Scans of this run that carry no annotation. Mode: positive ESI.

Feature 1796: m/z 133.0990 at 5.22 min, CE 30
VS above 50% of base peak:
86.0969
M 4-15%:
87.1003

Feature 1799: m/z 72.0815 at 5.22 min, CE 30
VS above 50% of base peak:
72.0814
M 4-15%:
55.0551,70.0658
W below 4%:
56.0584,57.0581

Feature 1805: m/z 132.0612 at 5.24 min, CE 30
VS above 50% of base peak:
86.0969
M 4-15%:
87.1002

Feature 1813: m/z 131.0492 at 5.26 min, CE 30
VS above 50% of base peak:
86.0969

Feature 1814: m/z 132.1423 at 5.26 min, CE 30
VS above 50% of base peak:
86.0969
M 4-15%:
87.1003

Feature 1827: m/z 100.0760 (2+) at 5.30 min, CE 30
VS above 50% of base peak:
100.0760
M 4-15%:
55.0551,56.0503
W below 4%:
58.0660,59.0500,59.0612,70.0658,72.0451,72.0815,82.0656,83.0497,83.0860,98.0602

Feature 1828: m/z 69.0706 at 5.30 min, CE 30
VS above 50% of base peak:
53.0031
S 15-50%:
69.0706
M 4-15%:
53.0395,55.0187,67.0550

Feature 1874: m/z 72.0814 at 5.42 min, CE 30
VS above 50% of base peak:
72.0814
M 4-15%:
55.0551
W below 4%:
56.0584,57.0581,70.0658

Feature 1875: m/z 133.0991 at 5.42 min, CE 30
VS above 50% of base peak:
86.0969
M 4-15%:
87.1002

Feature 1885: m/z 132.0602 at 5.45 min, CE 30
VS above 50% of base peak:
86.0969
M 4-15%:
87.1003

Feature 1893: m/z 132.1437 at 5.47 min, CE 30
VS above 50% of base peak:
86.0969
M 4-15%:
87.1002

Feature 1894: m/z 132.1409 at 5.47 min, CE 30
VS above 50% of base peak:
86.0969
M 4-15%:
87.1002

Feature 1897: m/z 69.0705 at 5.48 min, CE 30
VS above 50% of base peak:
53.0031
S 15-50%:
69.0706
M 4-15%:
53.0394,53.9983,55.0187,67.0549

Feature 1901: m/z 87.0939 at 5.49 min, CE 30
VS above 50% of base peak:
69.0706
S 15-50%:
57.0581
M 4-15%:
53.0030,70.0739

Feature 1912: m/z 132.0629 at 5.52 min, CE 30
VS above 50% of base peak:
86.0969
M 4-15%:
87.1003

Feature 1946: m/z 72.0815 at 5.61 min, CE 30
VS above 50% of base peak:
72.0815
M 4-15%:
55.0551
W below 4%:
56.0585,57.0582,70.0658

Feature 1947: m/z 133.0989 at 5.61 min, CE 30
VS above 50% of base peak:
86.0969
M 4-15%:
87.1003

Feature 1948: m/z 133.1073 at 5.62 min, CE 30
VS above 50% of base peak:
86.0969
M 4-15%:
87.1003

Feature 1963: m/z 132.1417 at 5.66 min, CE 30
VS above 50% of base peak:
86.0969
M 4-15%:
87.1002

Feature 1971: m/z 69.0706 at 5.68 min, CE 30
VS above 50% of base peak:
53.0031
S 15-50%:
69.0706
M 4-15%:
53.0394,53.9983,54.0109,55.0187,67.0550

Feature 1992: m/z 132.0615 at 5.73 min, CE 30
VS above 50% of base peak:
86.0969
M 4-15%:
69.0706,87.1002

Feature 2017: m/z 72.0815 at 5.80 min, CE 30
VS above 50% of base peak:
72.0815
S 15-50%:
55.0551
M 4-15%:
57.0582
W below 4%:
56.0585,70.0658

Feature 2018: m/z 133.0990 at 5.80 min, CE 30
VS above 50% of base peak:
86.0969
M 4-15%:
69.0706,87.1003

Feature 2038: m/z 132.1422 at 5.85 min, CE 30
VS above 50% of base peak:
86.0969
M 4-15%:
69.0706,87.1002

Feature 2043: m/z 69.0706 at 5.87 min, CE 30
VS above 50% of base peak:
53.0031,69.0706
S 15-50%:
67.0550
M 4-15%:
53.0395,53.9983,54.0109,55.0187

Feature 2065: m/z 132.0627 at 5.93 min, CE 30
VS above 50% of base peak:
86.0969
M 4-15%:
69.0706,87.1002

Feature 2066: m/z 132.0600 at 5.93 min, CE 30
VS above 50% of base peak:
86.0969
M 4-15%:
69.0706,87.1002

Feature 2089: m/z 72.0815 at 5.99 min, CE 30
VS above 50% of base peak:
72.0815
S 15-50%:
55.0551
W below 4%:
56.0584,57.0582,70.0658

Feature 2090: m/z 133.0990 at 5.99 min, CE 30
VS above 50% of base peak:
86.0969
M 4-15%:
69.0706,87.1003

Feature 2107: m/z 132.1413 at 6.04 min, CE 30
VS above 50% of base peak:
86.0969
M 4-15%:
69.0706,87.1002

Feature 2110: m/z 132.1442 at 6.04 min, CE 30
VS above 50% of base peak:
86.0969
M 4-15%:
69.0706,87.1002

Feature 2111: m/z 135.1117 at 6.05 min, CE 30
VS above 50% of base peak:
87.1002
S 15-50%:
86.0969,88.1035
M 4-15%:
70.0739,90.1102

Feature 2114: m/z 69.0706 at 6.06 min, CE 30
VS above 50% of base peak:
53.0031,69.0706
S 15-50%:
67.0550
M 4-15%:
53.0395,54.0109,55.0187,65.0394

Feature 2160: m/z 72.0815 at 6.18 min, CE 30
VS above 50% of base peak:
72.0814
S 15-50%:
55.0551
M 4-15%:
57.0581
W below 4%:
56.0584

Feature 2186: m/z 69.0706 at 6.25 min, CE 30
VS above 50% of base peak:
53.0031,69.0706
M 4-15%:
53.0394,67.0424,67.0550

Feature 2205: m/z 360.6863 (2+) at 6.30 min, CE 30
VS above 50% of base peak:
116.0707
S 15-50%:
70.0658,72.0815,86.0969,110.0715,129.1022,147.0763,170.0598
M 4-15%:
70.0294,84.0449,84.0813,117.0742,130.0499,146.0269,156.0816,157.0840,187.1440,188.0740,214.1182,229.0968,230.1004,244.0923,245.0952,249.1079,251.1500,261.1190,286.1263,289.1579,355.1604,440.2498,447.1978,450.2341,468.2444,577.3088,605.3038

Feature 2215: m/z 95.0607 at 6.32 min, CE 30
VS above 50% of base peak:
95.0608
M 4-15%:
68.0502

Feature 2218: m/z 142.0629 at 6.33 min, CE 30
VS above 50% of base peak:
123.0553
S 15-50%:
81.0453
M 4-15%:
95.0608,124.0586

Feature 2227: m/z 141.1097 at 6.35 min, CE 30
VS above 50% of base peak:
123.0553
S 15-50%:
81.0453
M 4-15%:
95.0607,124.0586

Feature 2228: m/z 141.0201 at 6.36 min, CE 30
VS above 50% of base peak:
123.0553
M 4-15%:
81.0453,95.0608,124.0586

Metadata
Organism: Mus musculus gut microbiota
MS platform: Thermo Q Exactive Orbitrap
Method: HILIC positive mode
Dose: 4 g/L
Material: culture medium of fecal microbiota
Treatment: 13C-cellulose
Time: 24 h
Sample: matrix: Media
Study: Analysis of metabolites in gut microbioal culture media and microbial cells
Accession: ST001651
